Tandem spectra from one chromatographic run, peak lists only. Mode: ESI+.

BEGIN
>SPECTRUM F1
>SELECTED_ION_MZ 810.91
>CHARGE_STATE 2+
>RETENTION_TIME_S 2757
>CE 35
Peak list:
[1221.59,0.067]
[1165.61,0.067]
[1164.67,0.189]
[1066.45,0.054]
[1065.41,0.073]
[994.44,0.050]
[793.23,0.095]
[788.17,0.178]
[737.46,0.062]
[736.59,1.000]
[722.67,0.153]
[680.98,0.043]
[680.09,0.507]
[666.10,0.122]
END

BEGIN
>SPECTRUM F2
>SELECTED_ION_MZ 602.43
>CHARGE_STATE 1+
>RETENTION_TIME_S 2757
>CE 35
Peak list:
[584.38,1.000]
[583.54,0.284]
[566.40,0.124]
[510.47,0.151]
[509.30,0.098]
[492.48,0.133]
[394.42,0.161]
[393.26,0.068]
[375.36,0.054]
[358.03,0.055]
[222.22,0.110]
[221.28,0.251]
[209.23,0.068]
[207.27,0.093]
END

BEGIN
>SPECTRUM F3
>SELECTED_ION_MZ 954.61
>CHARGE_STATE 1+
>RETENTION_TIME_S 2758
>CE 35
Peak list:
[937.05,0.126]
[922.27,0.077]
[827.26,0.051]
[773.81,0.040]
[757.24,0.116]
[721.75,0.105]
[697.51,0.082]
[659.52,0.137]
[613.48,1.000]
[531.46,0.211]
[495.53,0.094]
[429.26,0.049]
[377.50,0.077]
[329.32,0.069]
END

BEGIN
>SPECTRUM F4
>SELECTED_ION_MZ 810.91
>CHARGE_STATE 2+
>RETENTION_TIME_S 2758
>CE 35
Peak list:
[1221.61,0.068]
[1165.54,0.100]
[1164.58,0.174]
[1065.50,0.065]
[801.64,0.041]
[793.18,0.077]
[788.67,0.097]
[787.87,0.108]
[737.48,0.071]
[736.61,1.000]
[727.64,0.043]
[722.65,0.132]
[680.10,0.492]
[666.11,0.128]
END

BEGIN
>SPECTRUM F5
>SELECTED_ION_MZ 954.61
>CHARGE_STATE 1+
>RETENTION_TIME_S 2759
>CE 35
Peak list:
[775.16,0.102]
[757.49,0.101]
[613.52,1.000]
[595.65,0.037]
[577.46,0.243]
[485.91,0.128]
[477.07,0.074]
[423.13,0.042]
[387.22,0.046]
[357.43,0.143]
[335.49,0.132]
[317.23,0.117]
[285.74,0.085]
[273.52,0.122]
END

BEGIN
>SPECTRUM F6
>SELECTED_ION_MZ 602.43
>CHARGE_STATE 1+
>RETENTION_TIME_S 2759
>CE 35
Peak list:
[584.48,1.000]
[583.46,0.326]
[566.45,0.174]
[510.42,0.206]
[509.49,0.181]
[492.46,0.119]
[491.34,0.100]
[394.35,0.090]
[393.30,0.110]
[301.33,0.083]
[287.24,0.103]
[222.24,0.093]
[221.13,0.209]
[203.27,0.079]
END

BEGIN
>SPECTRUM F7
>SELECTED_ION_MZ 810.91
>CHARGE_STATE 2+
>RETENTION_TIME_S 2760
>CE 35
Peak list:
[1221.54,0.055]
[1165.57,0.101]
[1164.47,0.161]
[1065.53,0.066]
[994.52,0.048]
[793.74,0.075]
[788.11,0.169]
[737.44,0.103]
[736.57,1.000]
[727.62,0.058]
[722.68,0.136]
[680.94,0.051]
[680.11,0.516]
[666.12,0.113]
END

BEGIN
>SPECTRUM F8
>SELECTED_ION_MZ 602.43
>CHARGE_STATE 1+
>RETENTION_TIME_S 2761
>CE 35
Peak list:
[584.41,1.000]
[583.63,0.234]
[566.48,0.205]
[510.45,0.203]
[509.54,0.103]
[492.45,0.141]
[422.31,0.064]
[394.34,0.144]
[393.41,0.088]
[376.36,0.058]
[288.32,0.050]
[222.17,0.074]
[221.17,0.189]
[181.05,0.061]
END

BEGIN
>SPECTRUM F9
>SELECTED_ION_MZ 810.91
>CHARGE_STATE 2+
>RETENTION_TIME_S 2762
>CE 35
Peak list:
[1221.48,0.053]
[1165.56,0.079]
[1164.52,0.168]
[1065.39,0.093]
[793.96,0.053]
[793.23,0.066]
[788.08,0.170]
[737.46,0.102]
[736.59,1.000]
[722.47,0.076]
[680.93,0.053]
[680.07,0.443]
[666.53,0.091]
[665.81,0.090]
END

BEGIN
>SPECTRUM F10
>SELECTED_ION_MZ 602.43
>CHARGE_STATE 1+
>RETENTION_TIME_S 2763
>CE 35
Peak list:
[584.40,1.000]
[583.38,0.403]
[566.36,0.175]
[510.40,0.109]
[509.29,0.146]
[492.29,0.167]
[491.46,0.084]
[394.28,0.086]
[393.37,0.092]
[375.32,0.095]
[300.39,0.078]
[287.26,0.093]
[222.22,0.111]
[221.04,0.240]
END

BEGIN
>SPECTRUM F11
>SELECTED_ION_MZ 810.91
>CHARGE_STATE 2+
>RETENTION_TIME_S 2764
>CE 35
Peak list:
[1221.62,0.107]
[1165.60,0.127]
[1164.63,0.296]
[1065.49,0.108]
[793.62,0.085]
[788.55,0.155]
[787.81,0.174]
[736.99,0.628]
[736.37,1.000]
[723.16,0.113]
[722.38,0.093]
[680.52,0.393]
[679.87,0.499]
[666.05,0.224]
END

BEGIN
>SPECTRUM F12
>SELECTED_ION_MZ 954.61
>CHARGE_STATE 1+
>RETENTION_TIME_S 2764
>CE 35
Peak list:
[937.97,0.093]
[936.47,0.134]
[811.80,0.127]
[756.89,0.059]
[613.88,0.145]
[613.23,1.000]
[595.43,0.276]
[548.57,0.058]
[543.20,0.149]
[497.68,0.083]
[475.06,0.072]
[408.96,0.095]
[337.26,0.095]
[301.25,0.165]
END

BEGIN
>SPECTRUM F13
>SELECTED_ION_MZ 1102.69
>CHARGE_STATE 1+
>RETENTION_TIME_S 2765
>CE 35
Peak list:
[1084.65,0.351]
[1083.60,0.216]
[1044.54,0.151]
[1043.42,0.106]
[892.50,0.123]
[891.54,0.095]
[666.27,0.715]
[665.23,1.000]
[648.40,0.199]
[647.35,0.305]
[607.33,0.086]
[486.28,0.225]
[485.27,0.232]
[339.24,0.087]
END

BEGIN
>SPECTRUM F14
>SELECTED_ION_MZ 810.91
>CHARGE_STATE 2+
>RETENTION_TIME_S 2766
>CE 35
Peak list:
[1221.62,0.071]
[1165.58,0.084]
[1164.49,0.148]
[1065.53,0.092]
[793.18,0.094]
[788.71,0.098]
[787.90,0.107]
[737.43,0.132]
[736.57,1.000]
[727.82,0.054]
[722.62,0.164]
[680.99,0.067]
[680.09,0.431]
[665.84,0.082]
END

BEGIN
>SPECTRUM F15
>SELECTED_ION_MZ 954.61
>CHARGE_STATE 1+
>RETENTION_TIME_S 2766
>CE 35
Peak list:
[926.82,0.219]
[922.28,0.174]
[866.49,0.109]
[810.43,0.109]
[613.34,1.000]
[595.54,0.354]
[557.51,0.122]
[555.47,0.114]
[542.29,0.359]
[527.70,0.273]
[521.80,0.102]
[491.65,0.093]
[369.30,0.109]
[337.41,0.101]
END

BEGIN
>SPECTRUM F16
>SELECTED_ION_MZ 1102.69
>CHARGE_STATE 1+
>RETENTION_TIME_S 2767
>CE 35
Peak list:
[1084.57,0.402]
[1083.56,0.162]
[1044.54,0.146]
[1043.56,0.111]
[971.57,0.098]
[892.43,0.120]
[666.38,0.853]
[665.30,1.000]
[648.32,0.264]
[647.33,0.338]
[607.31,0.135]
[486.23,0.195]
[485.24,0.247]
[339.22,0.080]
END

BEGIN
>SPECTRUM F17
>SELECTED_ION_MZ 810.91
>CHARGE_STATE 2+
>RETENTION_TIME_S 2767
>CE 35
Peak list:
[1222.59,0.083]
[1221.55,0.095]
[1165.56,0.184]
[1164.59,0.283]
[1065.51,0.119]
[793.22,0.136]
[788.13,0.300]
[737.02,0.861]
[736.37,1.000]
[728.20,0.102]
[722.64,0.265]
[680.11,0.838]
[666.64,0.116]
[665.87,0.130]
END

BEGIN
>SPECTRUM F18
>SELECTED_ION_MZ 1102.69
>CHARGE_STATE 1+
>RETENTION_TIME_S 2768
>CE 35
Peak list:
[1084.65,0.285]
[1083.52,0.140]
[1044.39,0.113]
[1043.42,0.108]
[893.50,0.068]
[892.43,0.119]
[666.36,0.564]
[665.27,1.000]
[648.36,0.228]
[647.30,0.296]
[607.33,0.080]
[504.31,0.059]
[486.31,0.164]
[485.35,0.220]
END

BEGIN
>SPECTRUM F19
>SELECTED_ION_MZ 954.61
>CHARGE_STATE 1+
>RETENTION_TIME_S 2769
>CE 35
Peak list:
[938.05,0.095]
[824.41,0.446]
[792.54,0.059]
[757.53,0.107]
[721.35,0.070]
[697.68,0.110]
[613.40,1.000]
[595.60,0.092]
[520.95,0.201]
[503.63,0.137]
[437.15,0.071]
[337.35,0.223]
[335.64,0.065]
[321.44,0.058]
END

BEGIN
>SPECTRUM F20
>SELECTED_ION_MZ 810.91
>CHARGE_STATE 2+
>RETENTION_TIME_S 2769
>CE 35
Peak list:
[1221.59,0.126]
[1165.56,0.159]
[1164.53,0.274]
[1065.51,0.149]
[793.59,0.138]
[792.90,0.083]
[788.14,0.333]
[737.04,0.751]
[736.38,1.000]
[727.71,0.086]
[722.62,0.243]
[680.87,0.097]
[680.07,0.894]
[666.02,0.210]
END

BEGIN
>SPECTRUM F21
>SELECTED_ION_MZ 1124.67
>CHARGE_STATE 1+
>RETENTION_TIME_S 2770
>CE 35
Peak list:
[1106.65,0.286]
[1105.63,0.177]
[1096.69,0.030]
[1095.76,0.039]
[1067.65,0.021]
[1066.67,1.000]
[1065.79,0.996]
[1038.65,0.050]
[1037.56,0.026]
[995.65,0.081]
[994.61,0.070]
[898.64,0.021]
[864.61,0.022]
[863.50,0.034]
END

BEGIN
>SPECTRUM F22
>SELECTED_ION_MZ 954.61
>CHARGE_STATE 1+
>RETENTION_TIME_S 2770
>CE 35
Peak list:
[936.86,0.149]
[935.67,0.188]
[879.93,0.206]
[814.42,0.128]
[741.35,0.109]
[681.64,0.062]
[675.35,0.090]
[613.58,1.000]
[595.25,0.085]
[547.37,0.108]
[497.64,0.077]
[447.63,0.179]
[405.50,0.097]
[284.47,0.240]
END

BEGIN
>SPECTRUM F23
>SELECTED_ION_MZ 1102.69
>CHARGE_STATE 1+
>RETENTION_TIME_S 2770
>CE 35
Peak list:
[1084.59,0.401]
[1083.57,0.134]
[1044.49,0.231]
[892.35,0.115]
[666.29,0.789]
[665.28,1.000]
[648.28,0.258]
[647.32,0.280]
[608.30,0.062]
[607.24,0.110]
[504.33,0.085]
[486.34,0.214]
[485.32,0.247]
[339.26,0.076]
END

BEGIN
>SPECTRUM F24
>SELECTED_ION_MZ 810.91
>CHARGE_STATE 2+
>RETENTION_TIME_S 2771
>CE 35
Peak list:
[1221.63,0.104]
[1165.55,0.125]
[1164.50,0.272]
[1066.64,0.078]
[1065.50,0.167]
[994.53,0.078]
[793.32,0.117]
[788.19,0.336]
[737.04,0.884]
[736.30,1.000]
[722.67,0.239]
[681.09,0.089]
[680.05,0.737]
[666.10,0.208]
END

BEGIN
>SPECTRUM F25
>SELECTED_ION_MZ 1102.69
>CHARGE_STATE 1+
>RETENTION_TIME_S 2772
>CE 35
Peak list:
[1084.65,0.435]
[1083.80,0.144]
[1044.42,0.202]
[1043.43,0.078]
[892.54,0.177]
[666.34,1.000]
[665.26,0.894]
[648.32,0.226]
[647.38,0.401]
[608.37,0.105]
[607.34,0.140]
[486.35,0.204]
[485.31,0.284]
[339.31,0.078]
END

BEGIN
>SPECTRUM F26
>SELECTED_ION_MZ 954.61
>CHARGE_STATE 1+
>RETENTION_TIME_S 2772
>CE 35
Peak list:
[925.71,0.139]
[743.48,0.143]
[739.33,0.339]
[674.45,0.212]
[659.38,0.123]
[613.50,1.000]
[609.32,0.144]
[535.52,0.177]
[517.63,0.299]
[461.39,0.166]
[429.25,0.243]
[403.15,0.178]
[337.54,0.257]
[307.53,0.124]
END

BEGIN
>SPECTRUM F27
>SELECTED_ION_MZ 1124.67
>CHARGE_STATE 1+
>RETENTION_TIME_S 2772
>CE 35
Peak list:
[1106.61,0.252]
[1105.66,0.180]
[1096.67,0.037]
[1095.56,0.027]
[1066.64,1.000]
[1065.64,0.741]
[1038.63,0.029]
[1037.79,0.032]
[995.69,0.075]
[994.59,0.057]
[863.55,0.020]
END

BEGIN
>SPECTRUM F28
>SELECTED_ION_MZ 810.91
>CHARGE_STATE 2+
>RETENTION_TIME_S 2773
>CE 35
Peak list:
[1222.61,0.105]
[1221.54,0.123]
[1165.54,0.167]
[1164.57,0.234]
[1065.48,0.150]
[793.20,0.106]
[788.14,0.215]
[737.13,0.708]
[736.41,1.000]
[727.66,0.072]
[722.69,0.241]
[680.50,0.400]
[679.81,0.425]
[666.09,0.211]
END

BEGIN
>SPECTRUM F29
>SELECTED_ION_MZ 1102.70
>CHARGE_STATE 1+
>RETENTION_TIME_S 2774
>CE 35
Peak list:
[1084.61,0.339]
[1083.52,0.171]
[1044.37,0.134]
[1043.39,0.099]
[893.52,0.057]
[892.39,0.093]
[891.45,0.066]
[666.32,0.482]
[665.33,1.000]
[648.32,0.137]
[647.28,0.259]
[607.34,0.086]
[486.35,0.154]
[485.42,0.235]
END

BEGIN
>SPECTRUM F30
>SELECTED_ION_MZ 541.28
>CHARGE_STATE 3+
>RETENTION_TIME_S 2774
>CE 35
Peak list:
[737.05,1.000]
[736.45,0.171]
[680.22,0.045]
[583.04,0.023]
[525.94,0.071]
[509.92,0.085]
[497.99,0.030]
[491.61,0.159]
END

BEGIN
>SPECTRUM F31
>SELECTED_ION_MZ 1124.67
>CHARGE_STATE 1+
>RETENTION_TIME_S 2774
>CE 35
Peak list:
[1106.64,0.253]
[1105.66,0.142]
[1096.64,0.042]
[1095.66,0.021]
[1066.62,1.000]
[1065.63,0.610]
[1038.58,0.037]
[1037.61,0.023]
[995.65,0.068]
[994.59,0.049]
[864.54,0.021]
END

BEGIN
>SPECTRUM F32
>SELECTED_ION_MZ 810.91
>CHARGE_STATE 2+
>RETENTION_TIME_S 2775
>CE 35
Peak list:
[1222.61,0.068]
[1165.61,0.115]
[1164.54,0.159]
[1066.46,0.063]
[1065.50,0.076]
[793.32,0.062]
[788.21,0.168]
[737.45,0.178]
[736.59,1.000]
[723.09,0.067]
[722.40,0.068]
[680.52,0.289]
[679.84,0.361]
[666.01,0.170]
END

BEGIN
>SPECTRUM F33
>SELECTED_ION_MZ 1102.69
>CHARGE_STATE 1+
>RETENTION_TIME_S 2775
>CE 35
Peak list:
[1084.67,0.436]
[1083.85,0.091]
[1044.40,0.302]
[989.46,0.090]
[893.31,0.122]
[892.46,0.138]
[666.34,1.000]
[665.33,0.953]
[648.27,0.318]
[647.31,0.255]
[608.37,0.090]
[607.48,0.091]
[486.32,0.170]
[485.40,0.163]
END

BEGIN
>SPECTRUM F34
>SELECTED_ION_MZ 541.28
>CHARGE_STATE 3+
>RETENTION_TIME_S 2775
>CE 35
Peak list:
[737.48,0.220]
[736.81,1.000]
[680.31,0.080]
[526.10,0.068]
[509.98,0.122]
[498.14,0.030]
[491.69,0.154]
END

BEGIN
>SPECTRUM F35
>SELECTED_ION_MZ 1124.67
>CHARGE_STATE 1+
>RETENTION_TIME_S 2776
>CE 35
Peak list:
[1106.68,0.230]
[1105.68,0.244]
[1096.62,0.037]
[1095.59,0.034]
[1066.66,0.897]
[1065.65,1.000]
[1038.64,0.036]
[1037.68,0.040]
[995.73,0.063]
[994.67,0.074]
[864.55,0.023]
[863.51,0.028]
END

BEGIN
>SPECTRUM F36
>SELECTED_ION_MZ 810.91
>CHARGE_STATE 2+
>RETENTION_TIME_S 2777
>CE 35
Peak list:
[1221.56,0.071]
[1165.51,0.120]
[1164.46,0.183]
[1066.71,0.072]
[1065.52,0.065]
[793.29,0.071]
[788.19,0.161]
[737.44,0.093]
[736.58,1.000]
[723.09,0.091]
[722.45,0.072]
[680.49,0.309]
[679.79,0.319]
[666.07,0.159]
END

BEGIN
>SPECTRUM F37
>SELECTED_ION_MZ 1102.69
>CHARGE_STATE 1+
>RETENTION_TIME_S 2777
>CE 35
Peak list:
[1084.63,0.258]
[1083.61,0.177]
[1044.47,0.096]
[1043.43,0.137]
[892.45,0.120]
[891.50,0.083]
[666.28,0.448]
[665.27,1.000]
[648.38,0.146]
[647.26,0.309]
[607.37,0.087]
[504.33,0.055]
[486.34,0.143]
[485.35,0.228]
END

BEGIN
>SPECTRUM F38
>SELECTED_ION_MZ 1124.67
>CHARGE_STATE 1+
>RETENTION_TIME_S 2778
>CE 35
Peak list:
[1106.70,0.258]
[1105.70,0.092]
[1096.79,0.041]
[1066.66,1.000]
[1065.65,0.364]
[1038.76,0.043]
[995.66,0.069]
[994.62,0.022]
[864.70,0.022]
END

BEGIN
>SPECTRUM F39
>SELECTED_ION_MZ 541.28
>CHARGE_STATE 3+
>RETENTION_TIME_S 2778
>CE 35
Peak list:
[736.84,1.000]
[680.25,0.058]
[583.13,0.026]
[525.94,0.062]
[509.92,0.081]
[498.49,0.031]
[491.58,0.136]
END

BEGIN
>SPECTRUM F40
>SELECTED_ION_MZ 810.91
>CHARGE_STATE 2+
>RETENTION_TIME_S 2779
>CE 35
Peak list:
[1221.58,0.102]
[1165.62,0.129]
[1164.56,0.253]
[1066.52,0.071]
[1065.51,0.101]
[793.11,0.157]
[788.11,0.279]
[737.01,0.628]
[736.35,1.000]
[727.87,0.086]
[722.69,0.211]
[680.47,0.347]
[679.81,0.443]
[666.08,0.207]
END

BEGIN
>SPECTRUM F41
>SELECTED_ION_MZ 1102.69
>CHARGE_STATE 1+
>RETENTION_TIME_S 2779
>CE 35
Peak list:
[1084.66,0.501]
[1083.55,0.075]
[1044.49,0.247]
[971.63,0.077]
[893.54,0.070]
[892.52,0.128]
[666.35,1.000]
[665.29,0.837]
[648.26,0.224]
[647.31,0.209]
[608.43,0.089]
[607.22,0.075]
[486.38,0.217]
[485.38,0.189]
END

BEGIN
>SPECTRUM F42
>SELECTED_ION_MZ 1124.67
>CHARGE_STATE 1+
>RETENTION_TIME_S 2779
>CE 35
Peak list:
[1106.70,0.255]
[1105.67,0.256]
[1096.75,0.041]
[1095.68,0.026]
[1066.65,0.991]
[1065.67,1.000]
[1038.76,0.041]
[1037.64,0.033]
[995.57,0.080]
[994.63,0.071]
[864.66,0.021]
[863.55,0.036]
END

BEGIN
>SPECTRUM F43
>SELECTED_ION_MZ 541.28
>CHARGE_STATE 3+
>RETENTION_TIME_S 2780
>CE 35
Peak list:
[737.44,0.090]
[736.79,1.000]
[680.31,0.041]
[583.07,0.024]
[525.93,0.051]
[509.88,0.104]
[498.05,0.047]
[491.56,0.099]
END

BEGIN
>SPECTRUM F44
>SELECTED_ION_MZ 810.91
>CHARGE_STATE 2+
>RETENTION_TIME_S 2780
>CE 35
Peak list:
[1221.63,0.075]
[1165.63,0.126]
[1164.61,0.241]
[1066.51,0.052]
[1065.47,0.081]
[994.55,0.057]
[793.59,0.088]
[788.28,0.237]
[737.43,0.168]
[736.58,1.000]
[722.81,0.172]
[681.01,0.070]
[680.11,0.553]
[666.11,0.167]
END

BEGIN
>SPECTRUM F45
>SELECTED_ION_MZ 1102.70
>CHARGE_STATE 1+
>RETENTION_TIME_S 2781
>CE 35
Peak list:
[1084.76,0.573]
[1083.80,0.184]
[1044.53,0.373]
[1043.56,0.107]
[971.55,0.102]
[893.43,0.125]
[892.45,0.139]
[666.30,1.000]
[665.32,1.000]
[648.29,0.383]
[647.21,0.302]
[486.41,0.267]
[485.40,0.198]
[339.25,0.094]
END

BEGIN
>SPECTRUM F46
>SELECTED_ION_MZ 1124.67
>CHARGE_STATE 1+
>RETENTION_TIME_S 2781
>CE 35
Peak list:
[1106.73,0.255]
[1105.68,0.140]
[1096.67,0.045]
[1066.64,1.000]
[1065.62,0.614]
[1038.68,0.040]
[995.68,0.066]
[994.59,0.039]
[864.54,0.020]
[863.37,0.020]
END

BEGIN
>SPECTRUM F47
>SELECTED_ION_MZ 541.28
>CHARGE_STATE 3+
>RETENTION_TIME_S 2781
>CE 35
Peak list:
[736.87,1.000]
[680.26,0.050]
[583.29,0.023]
[525.76,0.054]
[509.91,0.057]
[498.06,0.030]
[491.57,0.108]
END

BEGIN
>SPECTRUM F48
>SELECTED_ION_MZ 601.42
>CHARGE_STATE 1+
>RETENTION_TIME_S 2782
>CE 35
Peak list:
[583.41,1.000]
[565.47,0.117]
[521.38,0.061]
[509.41,0.165]
[491.63,0.118]
[393.23,0.094]
[375.28,0.120]
[365.39,0.061]
[333.50,0.061]
[301.28,0.100]
[265.18,0.057]
[249.06,0.065]
[221.22,0.249]
[203.24,0.078]
END

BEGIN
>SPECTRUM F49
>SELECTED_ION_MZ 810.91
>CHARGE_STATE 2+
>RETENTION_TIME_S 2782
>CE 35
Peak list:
[1221.50,0.132]
[1165.51,0.150]
[1164.53,0.268]
[1065.45,0.117]
[994.51,0.080]
[801.74,0.083]
[793.58,0.130]
[788.12,0.279]
[737.01,0.804]
[736.39,1.000]
[722.63,0.187]
[680.91,0.092]
[680.05,0.952]
[666.11,0.185]
END

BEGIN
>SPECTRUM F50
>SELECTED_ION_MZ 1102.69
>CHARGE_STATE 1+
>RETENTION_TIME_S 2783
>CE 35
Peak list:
[1084.65,0.442]
[1083.59,0.197]
[1044.40,0.156]
[1043.37,0.130]
[971.58,0.075]
[892.30,0.108]
[666.41,0.706]
[665.31,1.000]
[648.35,0.261]
[647.32,0.248]
[607.42,0.103]
[486.28,0.218]
[485.32,0.233]
[339.27,0.099]
END

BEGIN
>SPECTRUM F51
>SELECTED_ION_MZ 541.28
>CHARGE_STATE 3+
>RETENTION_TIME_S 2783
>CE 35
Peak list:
[737.47,0.125]
[736.79,1.000]
[680.47,0.042]
[583.05,0.028]
[525.79,0.050]
[509.89,0.096]
[498.09,0.039]
[491.60,0.105]
END

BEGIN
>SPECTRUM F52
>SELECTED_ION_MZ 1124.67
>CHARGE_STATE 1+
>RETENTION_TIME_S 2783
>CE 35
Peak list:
[1106.65,0.263]
[1105.66,0.115]
[1096.62,0.037]
[1066.63,1.000]
[1065.66,0.538]
[1038.59,0.036]
[995.64,0.067]
[994.56,0.045]
END

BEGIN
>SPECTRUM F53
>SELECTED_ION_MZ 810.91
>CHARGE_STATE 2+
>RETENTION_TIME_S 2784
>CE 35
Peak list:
[1221.66,0.112]
[1165.55,0.093]
[1164.53,0.179]
[1065.57,0.068]
[793.14,0.064]
[788.15,0.202]
[737.42,0.108]
[736.57,1.000]
[727.69,0.052]
[723.08,0.076]
[722.38,0.073]
[680.50,0.311]
[679.77,0.334]
[666.03,0.145]
END

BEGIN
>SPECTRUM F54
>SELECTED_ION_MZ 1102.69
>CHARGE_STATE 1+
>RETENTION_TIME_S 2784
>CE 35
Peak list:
[1084.57,0.366]
[1083.88,0.160]
[1044.42,0.285]
[989.43,0.091]
[893.36,0.085]
[892.39,0.078]
[666.31,1.000]
[665.34,0.858]
[648.35,0.365]
[647.26,0.256]
[607.26,0.104]
[487.21,0.078]
[486.36,0.182]
[485.43,0.225]
END

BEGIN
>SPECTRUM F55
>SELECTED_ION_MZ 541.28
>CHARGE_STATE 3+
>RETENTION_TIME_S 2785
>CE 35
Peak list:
[737.42,0.078]
[736.75,1.000]
[680.27,0.040]
[583.09,0.025]
[525.88,0.065]
[509.90,0.077]
[498.09,0.045]
[491.65,0.111]
END

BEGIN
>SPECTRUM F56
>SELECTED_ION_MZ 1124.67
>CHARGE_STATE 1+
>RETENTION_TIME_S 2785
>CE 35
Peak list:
[1106.66,0.268]
[1105.65,0.130]
[1096.72,0.037]
[1095.65,0.020]
[1067.69,0.021]
[1066.63,1.000]
[1065.66,0.665]
[1038.57,0.036]
[1037.59,0.025]
[995.63,0.065]
[994.62,0.058]
[864.60,0.022]
END

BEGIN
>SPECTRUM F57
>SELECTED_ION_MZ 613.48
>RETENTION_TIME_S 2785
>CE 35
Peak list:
[595.46,1.000]
[577.51,0.077]
[557.47,0.098]
[543.42,0.072]
[539.63,0.222]
[529.47,0.064]
[521.39,0.448]
[517.41,0.072]
[515.41,0.064]
[503.46,0.158]
[489.57,0.083]
[475.52,0.062]
[337.25,0.080]
[335.39,0.108]
END

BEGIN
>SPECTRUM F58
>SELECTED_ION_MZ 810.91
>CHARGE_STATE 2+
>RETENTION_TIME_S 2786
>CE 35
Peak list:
[1222.64,0.068]
[1221.58,0.122]
[1165.62,0.140]
[1164.60,0.278]
[1065.45,0.130]
[801.66,0.071]
[793.18,0.145]
[788.12,0.270]
[737.02,0.794]
[736.38,1.000]
[722.63,0.186]
[681.02,0.080]
[680.11,0.720]
[666.10,0.183]
END

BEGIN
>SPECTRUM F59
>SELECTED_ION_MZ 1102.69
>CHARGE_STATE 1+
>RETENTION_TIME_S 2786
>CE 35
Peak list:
[1084.63,0.408]
[1083.60,0.183]
[1044.58,0.165]
[1043.33,0.092]
[971.38,0.088]
[892.34,0.122]
[666.32,0.762]
[665.29,1.000]
[648.37,0.278]
[647.32,0.293]
[607.32,0.125]
[504.23,0.103]
[486.33,0.189]
[485.33,0.226]
END

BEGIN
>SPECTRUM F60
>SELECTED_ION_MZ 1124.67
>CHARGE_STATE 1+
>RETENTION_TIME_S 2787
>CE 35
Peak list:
[1106.71,0.235]
[1105.90,0.082]
[1096.60,0.032]
[1066.67,1.000]
[1065.77,0.325]
[1038.75,0.033]
[995.72,0.077]
[994.66,0.027]
[864.57,0.024]
[863.49,0.021]
END

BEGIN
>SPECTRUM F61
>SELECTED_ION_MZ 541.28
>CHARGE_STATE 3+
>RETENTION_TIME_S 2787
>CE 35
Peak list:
[737.46,0.077]
[736.81,1.000]
[680.21,0.035]
[525.83,0.054]
[509.89,0.092]
[491.59,0.128]
END

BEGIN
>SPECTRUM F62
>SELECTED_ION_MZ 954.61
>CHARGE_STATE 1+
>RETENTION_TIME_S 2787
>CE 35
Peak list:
[937.93,0.173]
[891.02,0.112]
[856.93,0.252]
[795.55,0.167]
[726.53,0.405]
[717.63,0.179]
[613.41,1.000]
[595.53,0.290]
[503.47,0.130]
[485.17,0.349]
[391.49,0.204]
END

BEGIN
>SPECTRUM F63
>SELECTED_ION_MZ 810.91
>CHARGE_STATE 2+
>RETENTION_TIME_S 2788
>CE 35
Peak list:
[1222.53,0.089]
[1221.63,0.120]
[1165.52,0.201]
[1164.54,0.258]
[1065.50,0.125]
[793.16,0.083]
[788.12,0.299]
[737.01,0.696]
[736.40,1.000]
[727.78,0.079]
[722.71,0.227]
[680.92,0.138]
[680.08,0.835]
[666.04,0.226]
END

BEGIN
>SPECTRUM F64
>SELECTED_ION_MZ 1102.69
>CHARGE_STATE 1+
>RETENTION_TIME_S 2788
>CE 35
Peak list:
[1084.66,0.336]
[1083.77,0.224]
[1044.41,0.222]
[989.49,0.069]
[971.03,0.091]
[892.42,0.098]
[666.34,0.860]
[665.33,1.000]
[648.30,0.193]
[647.30,0.263]
[607.32,0.067]
[486.31,0.147]
[485.33,0.199]
[339.27,0.099]
END

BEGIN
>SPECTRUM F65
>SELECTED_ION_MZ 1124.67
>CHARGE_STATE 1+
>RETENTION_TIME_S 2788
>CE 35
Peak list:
[1106.72,0.250]
[1105.72,0.098]
[1096.78,0.039]
[1066.68,1.000]
[1065.72,0.477]
[1038.66,0.040]
[995.59,0.065]
[994.49,0.037]
[864.61,0.021]
END

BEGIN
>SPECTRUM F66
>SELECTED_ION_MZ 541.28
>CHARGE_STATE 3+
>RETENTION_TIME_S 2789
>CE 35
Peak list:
[736.86,1.000]
[680.20,0.054]
[525.97,0.047]
[509.93,0.085]
[498.12,0.043]
[491.56,0.137]
END

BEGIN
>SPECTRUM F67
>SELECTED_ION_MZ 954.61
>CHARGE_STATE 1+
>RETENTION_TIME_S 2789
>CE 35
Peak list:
[939.80,0.623]
[926.74,0.409]
[879.90,0.455]
[699.21,0.184]
[666.32,0.196]
[643.33,0.340]
[613.66,1.000]
[595.47,0.467]
[555.49,0.280]
[531.48,0.262]
[521.18,0.232]
[342.04,0.184]
[333.66,0.228]
[328.42,0.285]
END

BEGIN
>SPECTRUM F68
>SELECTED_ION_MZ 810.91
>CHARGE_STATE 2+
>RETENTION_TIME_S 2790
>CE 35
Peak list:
[1221.59,0.073]
[1165.60,0.110]
[1164.54,0.171]
[1065.52,0.076]
[793.19,0.068]
[788.13,0.213]
[737.42,0.120]
[736.59,1.000]
[727.70,0.057]
[723.04,0.080]
[722.39,0.098]
[680.49,0.276]
[679.82,0.353]
[666.04,0.134]
END

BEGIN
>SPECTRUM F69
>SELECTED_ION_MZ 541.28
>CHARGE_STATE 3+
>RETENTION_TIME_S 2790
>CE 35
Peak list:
[736.88,1.000]
[680.57,0.056]
[583.09,0.029]
[525.98,0.084]
[510.01,0.082]
[498.44,0.020]
[497.77,0.020]
[491.60,0.151]
END

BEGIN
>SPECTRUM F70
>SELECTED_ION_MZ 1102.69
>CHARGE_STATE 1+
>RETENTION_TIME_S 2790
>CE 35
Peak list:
[1084.53,0.372]
[1083.58,0.131]
[1044.40,0.161]
[1043.39,0.097]
[971.56,0.092]
[892.48,0.141]
[666.40,0.694]
[665.32,1.000]
[648.27,0.241]
[647.33,0.272]
[607.34,0.113]
[486.42,0.209]
[485.36,0.256]
[339.19,0.116]
END

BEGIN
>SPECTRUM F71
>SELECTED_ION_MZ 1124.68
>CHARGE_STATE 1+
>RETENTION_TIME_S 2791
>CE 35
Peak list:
[1106.69,0.227]
[1105.69,0.156]
[1096.64,0.036]
[1095.65,0.025]
[1066.62,1.000]
[1065.65,0.634]
[1038.65,0.038]
[1037.63,0.025]
[995.65,0.060]
[994.65,0.058]
[863.44,0.020]
END

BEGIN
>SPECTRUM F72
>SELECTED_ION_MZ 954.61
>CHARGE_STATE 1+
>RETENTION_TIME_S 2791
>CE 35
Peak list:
[922.29,0.375]
[891.35,0.295]
[780.45,0.110]
[768.45,0.196]
[739.45,0.084]
[697.62,0.190]
[659.31,0.139]
[613.50,1.000]
[523.52,0.175]
[520.35,0.200]
[505.48,0.141]
[503.59,0.138]
[368.86,0.074]
[335.31,0.120]
END

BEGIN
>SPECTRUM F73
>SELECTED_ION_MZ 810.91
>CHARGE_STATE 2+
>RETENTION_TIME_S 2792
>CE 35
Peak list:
[1221.48,0.092]
[1165.63,0.088]
[1164.51,0.208]
[1065.45,0.093]
[793.23,0.116]
[788.67,0.139]
[787.86,0.086]
[737.51,0.188]
[736.57,1.000]
[727.60,0.054]
[723.03,0.083]
[680.46,0.302]
[679.81,0.281]
[666.11,0.162]
END

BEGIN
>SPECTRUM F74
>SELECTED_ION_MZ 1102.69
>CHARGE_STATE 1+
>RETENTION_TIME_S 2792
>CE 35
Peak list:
[1084.62,0.421]
[1083.75,0.160]
[1044.41,0.187]
[971.61,0.085]
[892.40,0.120]
[666.43,0.921]
[665.30,1.000]
[648.34,0.334]
[647.33,0.305]
[608.45,0.094]
[607.42,0.098]
[486.27,0.170]
[485.34,0.238]
[339.25,0.083]
END

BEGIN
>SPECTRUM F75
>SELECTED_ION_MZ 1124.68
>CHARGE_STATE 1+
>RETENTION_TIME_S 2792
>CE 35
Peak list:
[1106.72,0.245]
[1105.64,0.168]
[1096.70,0.042]
[1095.66,0.029]
[1066.64,1.000]
[1065.70,0.777]
[1062.79,0.021]
[1038.69,0.047]
[1037.70,0.028]
[995.65,0.070]
[994.62,0.057]
[898.63,0.021]
END

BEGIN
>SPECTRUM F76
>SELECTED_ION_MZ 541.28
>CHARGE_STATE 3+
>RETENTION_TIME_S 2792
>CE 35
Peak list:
[737.45,0.076]
[736.85,1.000]
[680.29,0.046]
[525.94,0.071]
[509.96,0.091]
[498.07,0.035]
[491.59,0.131]
[475.15,0.020]
END

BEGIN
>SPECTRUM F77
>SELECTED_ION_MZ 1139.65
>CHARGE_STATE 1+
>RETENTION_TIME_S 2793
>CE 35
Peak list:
[1121.59,0.400]
[1111.69,0.025]
[1082.58,0.027]
[1081.55,1.000]
[1053.62,0.026]
[1010.70,0.041]
END

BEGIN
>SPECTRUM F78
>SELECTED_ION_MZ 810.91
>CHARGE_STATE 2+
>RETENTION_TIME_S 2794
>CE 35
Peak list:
[1221.57,0.108]
[1165.54,0.140]
[1164.57,0.312]
[1065.46,0.141]
[994.47,0.069]
[793.70,0.161]
[788.10,0.293]
[737.12,0.855]
[736.37,1.000]
[728.17,0.074]
[722.64,0.215]
[680.87,0.088]
[680.06,0.896]
[666.08,0.253]
END

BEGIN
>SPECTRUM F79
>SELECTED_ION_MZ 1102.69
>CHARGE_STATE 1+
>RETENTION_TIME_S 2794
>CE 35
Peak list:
[1084.63,0.380]
[1083.69,0.172]
[1044.42,0.188]
[1043.38,0.076]
[892.48,0.110]
[891.53,0.069]
[666.31,0.835]
[665.30,1.000]
[648.42,0.264]
[647.31,0.287]
[608.37,0.088]
[607.33,0.082]
[486.27,0.240]
[485.34,0.237]
END

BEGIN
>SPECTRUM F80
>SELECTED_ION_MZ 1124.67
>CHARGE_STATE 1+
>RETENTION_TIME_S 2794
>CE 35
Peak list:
[1106.70,0.226]
[1105.80,0.165]
[1096.71,0.033]
[1095.69,0.024]
[1067.66,0.021]
[1066.64,1.000]
[1065.70,0.657]
[1038.61,0.049]
[1037.59,0.021]
[995.63,0.077]
[994.62,0.048]
[864.48,0.025]
END

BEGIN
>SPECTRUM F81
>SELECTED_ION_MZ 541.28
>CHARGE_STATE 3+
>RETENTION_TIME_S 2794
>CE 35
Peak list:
[737.49,0.080]
[736.84,1.000]
[680.31,0.053]
[583.26,0.027]
[525.90,0.068]
[509.93,0.101]
[498.45,0.029]
[491.51,0.104]
END

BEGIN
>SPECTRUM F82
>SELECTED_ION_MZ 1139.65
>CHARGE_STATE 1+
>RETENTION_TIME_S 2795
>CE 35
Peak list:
[1121.66,0.405]
[1111.65,0.033]
[1082.61,0.026]
[1081.65,1.000]
[1053.63,0.031]
[1010.55,0.036]
END

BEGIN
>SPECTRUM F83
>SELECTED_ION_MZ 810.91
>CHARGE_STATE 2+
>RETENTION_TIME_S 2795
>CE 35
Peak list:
[1221.53,0.067]
[1165.54,0.092]
[1164.53,0.188]
[1065.47,0.074]
[994.51,0.054]
[793.30,0.086]
[788.09,0.181]
[737.50,0.107]
[736.57,1.000]
[727.70,0.043]
[722.65,0.146]
[680.95,0.071]
[680.10,0.428]
[666.10,0.109]
END

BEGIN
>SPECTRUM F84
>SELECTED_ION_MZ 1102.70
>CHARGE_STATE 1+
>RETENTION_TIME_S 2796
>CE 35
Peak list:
[1084.73,0.307]
[1084.02,0.155]
[1044.50,0.239]
[893.53,0.093]
[892.51,0.103]
[666.29,1.000]
[665.28,0.794]
[648.35,0.320]
[647.28,0.238]
[607.28,0.086]
[504.24,0.074]
[486.34,0.172]
[485.35,0.208]
[339.25,0.085]
END

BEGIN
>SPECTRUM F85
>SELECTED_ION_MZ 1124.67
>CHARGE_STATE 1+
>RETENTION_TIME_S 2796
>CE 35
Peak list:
[1106.68,0.255]
[1105.69,0.189]
[1096.66,0.039]
[1095.69,0.037]
[1066.62,1.000]
[1065.64,0.846]
[1038.73,0.034]
[1037.66,0.029]
[995.62,0.069]
[994.59,0.061]
END

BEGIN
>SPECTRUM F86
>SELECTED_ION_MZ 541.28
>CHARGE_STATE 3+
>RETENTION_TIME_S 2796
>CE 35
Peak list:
[737.55,0.094]
[736.77,1.000]
[680.21,0.054]
[525.76,0.065]
[509.91,0.098]
[498.15,0.049]
[491.51,0.116]
[482.35,0.024]
END

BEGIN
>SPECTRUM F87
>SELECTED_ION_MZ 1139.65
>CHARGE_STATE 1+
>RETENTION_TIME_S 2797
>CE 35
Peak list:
[1121.60,0.353]
[1111.70,0.034]
[1081.64,1.000]
[1053.74,0.031]
[1010.58,0.036]
END

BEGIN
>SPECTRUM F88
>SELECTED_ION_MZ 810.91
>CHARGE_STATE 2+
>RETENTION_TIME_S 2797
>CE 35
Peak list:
[1221.63,0.104]
[1165.56,0.153]
[1164.57,0.250]
[1065.52,0.137]
[801.76,0.073]
[793.05,0.141]
[788.14,0.241]
[737.02,0.847]
[736.35,1.000]
[727.60,0.082]
[722.77,0.204]
[680.86,0.074]
[680.09,0.904]
[666.10,0.218]
END

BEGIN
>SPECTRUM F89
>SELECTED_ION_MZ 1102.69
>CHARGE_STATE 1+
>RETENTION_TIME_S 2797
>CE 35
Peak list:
[1084.67,0.465]
[1083.58,0.169]
[1044.37,0.218]
[1043.26,0.085]
[971.60,0.096]
[892.47,0.114]
[666.34,0.901]
[665.32,1.000]
[648.37,0.238]
[647.30,0.309]
[607.30,0.116]
[486.34,0.235]
[485.42,0.248]
[339.17,0.093]
END

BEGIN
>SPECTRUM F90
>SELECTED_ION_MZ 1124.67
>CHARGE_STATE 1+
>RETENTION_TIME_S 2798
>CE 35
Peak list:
[1106.64,0.243]
[1105.66,0.125]
[1096.66,0.045]
[1095.64,0.023]
[1067.61,0.022]
[1066.65,1.000]
[1065.67,0.638]
[1038.71,0.046]
[1037.76,0.030]
[995.67,0.070]
[994.61,0.041]
[864.66,0.020]
END

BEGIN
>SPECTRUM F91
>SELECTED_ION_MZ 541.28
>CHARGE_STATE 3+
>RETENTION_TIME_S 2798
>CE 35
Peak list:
[737.44,0.112]
[736.79,1.000]
[680.64,0.033]
[679.92,0.021]
[526.05,0.071]
[525.30,0.035]
[510.49,0.023]
[509.80,0.087]
[498.07,0.045]
[491.54,0.108]
[475.32,0.022]
END

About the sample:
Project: Comparison of leaf metabolites among spinach varieties 2
